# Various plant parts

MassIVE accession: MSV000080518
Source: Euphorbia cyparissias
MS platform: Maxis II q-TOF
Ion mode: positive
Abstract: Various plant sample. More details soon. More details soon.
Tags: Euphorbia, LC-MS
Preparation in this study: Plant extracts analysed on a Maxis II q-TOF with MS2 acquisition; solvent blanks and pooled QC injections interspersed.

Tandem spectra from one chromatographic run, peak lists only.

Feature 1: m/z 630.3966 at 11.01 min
Abundant, over 25%: 265.1578 / 283.1677 / 293.1509 / 311.1636 | Less abundant, 5 to 25%: 123.1169 / 151.1111 / 153.0908 / 171.0797 / 175.0745 / 193.0869 / 209.1351 / 213.1253 / 223.1103 / 225.1282 / 235.1122 / 237.1273 / 237.1617 / 275.1432 / 281.1517 / 312.1664 / 329.1730 / 479.2804

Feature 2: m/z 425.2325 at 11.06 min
Abundant, over 25%: 149.0228 / 167.0349 / 309.1509 | Less abundant, 5 to 25%: 99.0838 / 105.0688 / 123.1152 / 149.0471 / 150.0346 / 168.0329 / 173.1312 / 175.1448 / 259.1349 / 263.1494 / 280.1645 / 291.1384 / 327.1569 / 389.2712 / 390.2693 / 407.3188 / 407.3534 / 408.3141 / 425.2286

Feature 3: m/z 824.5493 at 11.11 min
Abundant, over 25%: 335.2565 / 349.2333 / 489.3533 / 609.4461 | Less abundant, 5 to 25%: 145.1015 / 159.1152 / 227.1227 / 229.1412 / 261.2224 / 269.1766 / 275.1975 / 336.2632 / 490.3599 / 507.3659 / 529.3862 / 543.3951 / 569.4197 / 610.4550 / 627.4535 / 628.4692 / 771.5239 / 824.5506

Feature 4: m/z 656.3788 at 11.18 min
Abundant, over 25%: 105.0330 / 163.0744 / 173.0977 / 175.0747 / 183.1051 / 189.1261 / 215.1443 / 216.1216 / 217.1217 / 243.1357 / 253.1570 / 281.1510 / 293.1506 / 299.1628 / 311.1626 / 327.1550 / 433.2006 | Less abundant, 5 to 25%: 121.0276 / 201.1257 / 261.1500 / 282.1563 / 283.1688

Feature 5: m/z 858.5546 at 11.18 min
Abundant, over 25%: 337.2742 / 531.4036 | Less abundant, 5 to 25%: 81.0694 / 95.0851 / 109.1012 / 123.1158 / 135.1168 / 147.1164 / 149.0951 / 163.1163 / 193.1223 / 241.1433 / 269.1726 / 273.1829 / 291.1974 / 349.2346 / 365.2336 / 491.3809 / 503.3614 / 559.4060 / 611.4656 / 627.4615

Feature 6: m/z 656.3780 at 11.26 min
Abundant, over 25%: 105.0337 / 121.0275 / 163.0750 / 173.0957 / 175.0755 / 189.1267 / 217.1214 / 243.1361 / 281.1515 / 293.1520 / 311.1615 / 327.1583 / 433.1994 | Less abundant, 5 to 25%: 147.0813 / 185.0972 / 201.1272 / 215.1426 / 253.1587 / 261.1457 / 265.1574 / 299.1611 / 434.1988

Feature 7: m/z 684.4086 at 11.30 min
Abundant, over 25%: 281.1511 / 309.1460 / 311.1625 / 312.1675 / 327.1580 | Less abundant, 5 to 25%: 105.0349 / 159.0835 / 163.0733 / 171.0806 / 173.0926 / 187.0714 / 209.0927 / 213.1266 / 223.1105 / 229.1210 / 263.1414 / 265.1560 / 284.1739 / 291.1414 / 293.1511 / 297.1485 / 299.1602

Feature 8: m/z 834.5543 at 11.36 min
Abundant, over 25%: 313.2715 / 467.3709 / 507.3994 | Less abundant, 5 to 25%: 109.1005 / 119.0869 / 149.1336 / 227.1261 / 229.1436 / 267.1570 / 269.1760 / 273.1829 / 279.1578 / 295.1925 / 297.1695 / 314.2766 / 347.2211 / 365.2336 / 373.1869 / 587.4683 / 603.4597 / 604.4681 / 834.5524

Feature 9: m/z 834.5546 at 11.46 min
Abundant, over 25%: 313.2724 / 507.4022 | Less abundant, 5 to 25%: 109.1005 / 119.0862 / 227.1264 / 229.1419 / 239.2358 / 267.1546 / 273.1823 / 291.1941 / 297.1685 / 307.1883 / 314.2746 / 347.2207 / 365.2308 / 373.1838 / 467.3721 / 508.4063 / 585.4446 / 587.4649 / 603.4555 / 834.5567

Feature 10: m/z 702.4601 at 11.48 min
Abundant, over 25%: 93.0708 / 109.1014 / 121.0649 / 121.1001 / 135.0795 / 137.0965 / 139.1108 / 159.0809 / 193.0853 / 205.1586 / 213.1275 / 221.1538 / 222.1627 / 225.1239 / 239.1428 / 239.1738 / 253.1198 / 267.1720 / 285.1818 / 295.1690 / 313.1760 | Less abundant, 5 to 25%: 187.1465

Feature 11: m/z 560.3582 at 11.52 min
Abundant, over 25%: 399.2513 | Less abundant, 5 to 25%: 265.1572 / 283.1674 / 293.1516 / 311.1615 / 400.2548 | Low abundance, up to 5%: 213.1266 / 267.1714 / 329.1730

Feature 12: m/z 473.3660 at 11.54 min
Abundant, over 25%: 439.3510 / 455.3488 / 456.3511 / 457.3626 / 473.3610 | Less abundant, 5 to 25%: 95.0839 / 109.1008 / 121.1013 / 149.1313 / 163.1480 / 181.1194 / 189.1655 / 205.1940 / 223.1674 / 233.1871 / 249.1841 / 315.2279 / 333.2744 / 421.3431 / 437.3409 / 438.3434 / 454.3376

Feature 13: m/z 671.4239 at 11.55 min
Abundant, over 25%: 93.0687 / 121.0984 / 133.0854 / 149.0959 / 150.0984 / 153.0865 / 171.1155 / 193.0881 / 237.1279 / 239.1227 / 265.1558 / 283.1682 / 283.2606 / 289.1747 / 293.1523 / 306.1682 / 311.1589 / 312.1661 / 313.2723 / 329.1693 / 366.1862 / 671.4272

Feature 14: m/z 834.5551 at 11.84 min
Abundant, over 25%: 273.1823 / 313.2712 / 587.4636 | Less abundant, 5 to 25%: 227.1285 / 229.1449 / 257.1907 / 267.1581 / 274.1902 / 291.1968 / 314.2708 / 331.2263 / 347.2216 / 348.2249 / 365.2303 / 505.3880 / 507.3988 / 585.4485 / 586.4545 / 588.4642 / 603.4562 / 604.4659 / 834.5638

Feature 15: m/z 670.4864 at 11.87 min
Abundant, over 25%: 81.0692 / 95.0857 / 105.0714 / 107.0860 / 109.1004 / 121.1000 / 133.0997 / 135.1148 / 147.1167 / 161.1308 / 165.1281 / 229.1436 / 257.1830 / 259.2035 / 275.1969 / 309.2390 / 327.1532 / 333.2414 / 349.2336 / 503.3752 / 585.4445 / 635.4249

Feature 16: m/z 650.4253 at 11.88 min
Abundant, over 25%: 121.0275 / 163.0744 / 173.0951 / 175.0740 / 189.1256 / 217.1207 / 225.1256 / 243.1348 / 281.1525 / 293.1511 / 299.1618 / 311.1603 / 327.1564 / 427.2451 | Less abundant, 5 to 25%: 135.0789 / 147.0803 / 161.0955 / 175.1101 / 201.1260 / 215.1402 / 254.1625 / 283.1658

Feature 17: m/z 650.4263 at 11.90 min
Abundant, over 25%: 121.0277 / 163.0744 / 189.1264 / 217.1217 / 243.1364 / 281.1512 / 293.1517 / 311.1604 / 327.1568 / 427.2454 | Less abundant, 5 to 25%: 135.0800 / 147.0801 / 161.0963 / 173.0952 / 175.0752 / 201.1250 / 215.1403 / 225.1254 / 253.1562 / 254.1642 / 265.1575 / 299.1638

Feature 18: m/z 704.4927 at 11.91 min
Abundant, over 25%: 239.1277 / 313.2710 | Less abundant, 5 to 25%: 81.0701 / 95.0866 / 107.0844 / 109.1011 / 121.1003 / 125.0601 / 135.1160 / 137.0957 / 155.1049 / 229.1447 / 239.2343 / 255.1577 / 267.1537 / 287.1599 / 309.1672 / 314.2767 / 379.2062 / 467.3733 / 493.3884 / 547.3958

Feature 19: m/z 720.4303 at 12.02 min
Abundant, over 25%: 291.1355 / 309.1464 / 407.2187 / 425.2299 | Less abundant, 5 to 25%: 71.0857 / 99.0805 / 153.0905 / 195.1167 / 263.1417 / 281.1523 / 310.1491 / 313.2683 / 327.1568 / 327.1904 / 337.1405 / 355.1513 / 453.2228 / 471.2351 / 541.3105 / 569.3066 / 703.3939 / 720.4291

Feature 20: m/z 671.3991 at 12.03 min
Abundant, over 25%: 107.0484 / 149.0952 / 293.1523 / 311.1613 / 312.1658 | Less abundant, 5 to 25%: 108.0523 / 150.0976 / 171.0787 / 197.1307 / 237.1276 / 265.1568 / 269.1516 / 283.1681 / 294.1554 / 309.2411 / 313.2713 / 325.1757 / 329.1709 / 371.1834 / 372.1869 / 519.2704 / 520.2706

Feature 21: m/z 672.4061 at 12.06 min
Abundant, over 25%: 107.0482 / 149.0951 / 265.1570 / 293.1515 / 311.1612 / 312.1641 | Less abundant, 5 to 25%: 150.0984 / 151.1092 / 153.0900 / 159.0793 / 171.0796 / 223.1100 / 237.1251 / 266.1617 / 271.1638 / 283.1656 / 294.1523 / 313.2716 / 329.1756 / 371.1839 / 479.2755 / 601.4451

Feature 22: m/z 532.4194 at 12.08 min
Abundant, over 25%: 241.1410 / 259.1516 / 313.2712 / 453.3552 / 497.3785 | Less abundant, 5 to 25%: 95.0840 / 121.1039 / 167.1071 / 185.1159 / 205.1575 / 215.1268 / 239.2334 / 260.1533 / 314.2765 / 423.3578 / 454.3626 / 498.3841 / 515.3707 / 532.4249 | Low abundance, up to 5%: 107.0841 / 123.1176 / 479.3558

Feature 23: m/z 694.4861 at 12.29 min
Abundant, over 25%: 335.2554 / 489.3535 | Less abundant, 5 to 25%: 79.0550 / 93.0694 / 95.0849 / 105.0695 / 109.1006 / 119.0854 / 121.1003 / 131.0825 / 135.1161 / 159.1156 / 173.1311 / 229.1399 / 261.2159 / 273.1829 / 336.2587 / 347.2198 / 529.3831 / 609.4490 / 625.4438 / 694.4762

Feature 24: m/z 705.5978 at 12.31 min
Abundant, over 25%: 441.3699 / 442.3724 | Less abundant, 5 to 25%: 95.0855 / 109.1006 / 135.1154 / 147.1149 / 149.1319 / 161.1318 / 163.1463 / 175.1471 / 189.1621 / 191.1777 / 203.1776 / 215.1777 / 229.1932 / 241.1931 / 365.3168 / 383.3274 / 423.3604 / 425.3738 / 459.3799 / 476.4061

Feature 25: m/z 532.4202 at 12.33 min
Abundant, over 25%: 259.1519 / 313.2708 / 497.3794 | Less abundant, 5 to 25%: 139.1105 / 185.1163 / 239.2335 / 241.1399 / 260.1548 / 314.2751 / 498.3820 | Low abundance, up to 5%: 121.1004 / 125.0954 / 149.0957 / 167.1046 / 331.2799 / 481.3620 / 515.3879 / 532.4124

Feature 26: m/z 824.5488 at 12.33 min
Abundant, over 25%: 259.2025 / 333.2393 / 335.2545 / 611.4623 | Less abundant, 5 to 25%: 95.0845 / 109.1016 / 119.0847 / 133.1000 / 135.1155 / 147.1177 / 159.1146 / 229.1411 / 261.2178 / 275.1963 / 336.2591 / 349.2340 / 489.3548 / 529.3824 / 569.4132 / 609.4438 / 612.4655 / 824.5466

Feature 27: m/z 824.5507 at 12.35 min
Abundant, over 25%: 333.2390 / 335.2552 / 489.3535 / 529.3845 / 611.4628 | Less abundant, 5 to 25%: 121.1011 / 133.1000 / 135.1158 / 147.1144 / 229.1409 / 241.1925 / 259.2034 / 261.2191 / 275.1975 / 336.2580 / 349.2335 / 373.1813 / 569.4149 / 593.4517 / 609.4472 / 612.4653 / 824.5439

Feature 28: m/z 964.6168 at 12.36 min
Abundant, over 25%: 259.2024 / 313.2713 / 333.2390 / 507.4003 / 589.4792 | Less abundant, 5 to 25%: 133.0980 / 147.1149 / 163.0581 / 217.1557 / 239.2368 / 241.1917 / 269.1709 / 275.1985 / 291.1902 / 314.2745 / 349.2328 / 508.4029 / 547.4291 / 571.4650 / 587.4590 / 590.4825 | Low abundance, up to 5%: 413.2148

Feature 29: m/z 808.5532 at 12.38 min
Abundant, over 25%: 259.2013 / 333.2385 / 335.2532 / 611.4613 | Less abundant, 5 to 25%: 135.1167 / 147.1150 / 161.1301 / 261.2184 / 334.2420 / 336.2560 / 337.2687 / 593.4499 / 612.4622 | Low abundance, up to 5%: 107.0844 / 149.1330 / 159.1198 / 163.1470 / 173.1295 / 187.1504 / 241.1952 / 594.4547 / 755.5043

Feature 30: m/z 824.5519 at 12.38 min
Abundant, over 25%: 333.2398 / 335.2560 / 529.3841 / 611.4641 | Less abundant, 5 to 25%: 121.1004 / 133.1003 / 135.1157 / 257.1874 / 259.2019 / 261.2184 / 275.1977 / 291.1938 / 336.2586 / 349.2341 / 373.1809 / 489.3539 / 530.3879 / 569.4142 / 593.4525 / 609.4446 / 612.4651 / 824.5438
